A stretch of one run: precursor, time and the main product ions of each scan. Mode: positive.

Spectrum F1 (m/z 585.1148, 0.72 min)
527.1584,10000
365.1049,4536
528.1613,1483
366.1079,446

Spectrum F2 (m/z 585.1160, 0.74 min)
527.1570,10000
365.1043,3018
528.1613,1403
366.1093,457
430.0094,349
529.1613,349

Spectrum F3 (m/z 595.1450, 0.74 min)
527.1570,10000
365.1045,4089
528.1606,2350
529.1561,553

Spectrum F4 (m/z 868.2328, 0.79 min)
364.0656,10000
152.0560,6201
365.0657,1177
153.0606,359
527.1613,347

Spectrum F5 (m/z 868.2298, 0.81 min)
364.0649,10000
152.0560,6411
365.0678,1873
153.0606,340

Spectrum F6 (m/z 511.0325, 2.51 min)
156.0110,10000
256.0206,8242
257.0238,1158
162.9600,417
157.0133,410

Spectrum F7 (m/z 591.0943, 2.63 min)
325.0633,10000
328.0509,3225
310.0398,1760
324.0652,1473
340.0496,1150
343.0728,1110
412.0352,1012
329.0535,985
326.0648,853
296.0606,506
341.0578,503
413.0439,462
323.0450,449
225.0073,388
323.0685,385
357.0547,374
208.0035,354
226.0137,341
286.0500,324
301.0352,310

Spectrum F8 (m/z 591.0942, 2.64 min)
325.0627,10000
328.0491,4121
324.0652,1611
326.0663,1605
310.0375,1132
323.0676,981
284.0132,864
413.0412,858
340.0510,830
343.0702,775
412.0364,714
369.0526,699
323.0461,624
341.0551,583
329.0536,576
286.0529,480
357.0573,480
251.9946,453

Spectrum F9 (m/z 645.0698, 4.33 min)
156.0107,10000
235.0535,5811
390.0562,3442
490.0663,3369
645.0692,1342
333.0469,931
391.0583,876
488.0531,876
236.0547,829
425.0939,703
157.0136,655
491.0684,647
291.0228,521
274.0634,505
392.0558,497

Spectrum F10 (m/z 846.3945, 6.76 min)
669.3593,10000
846.3973,4595
375.0528,4141
670.3611,4092
511.3403,1155
376.0588,998
493.3277,833
512.3362,668
671.3644,644
453.3324,629
199.0196,558
456.3477,558
494.3304,456

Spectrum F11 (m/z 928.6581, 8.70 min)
332.2401,10000
314.2307,9141
621.4430,2583
315.2328,1614
333.2423,1460
313.2294,1368
622.4488,1338
331.2382,584
308.2209,461
623.4510,446

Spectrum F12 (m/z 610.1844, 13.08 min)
355.0696,10000
239.0937,5049
299.0608,3384
356.0704,2852
167.0549,1860
285.0100,1810
303.0186,1580
415.0395,1255
281.0520,1099
373.0803,1080
357.0641,1068
266.9996,1005
418.9968,936
162.9981,849
221.0825,749
235.0169,749
400.9841,724
286.0076,693
313.1794,587
344.9751,549
489.0558,450
147.0648,412

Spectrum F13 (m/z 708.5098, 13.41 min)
607.3904,10000
551.3281,5410
663.4521,4629
608.3954,2776
664.4557,2279
495.2659,2018
552.3317,1321
665.4554,665
607.3231,633
609.3923,554

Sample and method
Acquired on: maXis
Study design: Interlaboratory ring trial of non-targeted LC-MS/MS of dissolved organic matter (DOM) from seawater and a cyanobacterial (algal) extract. Samples were mixed in predefined proportions and spiked with standards, then analysed in many laboratories to test comparability of data.
Run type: pooled QC
Method: positive mode, MS2, maXis
Study: DOM LCMS Interlab Ring Trial - Lab 10
Accession: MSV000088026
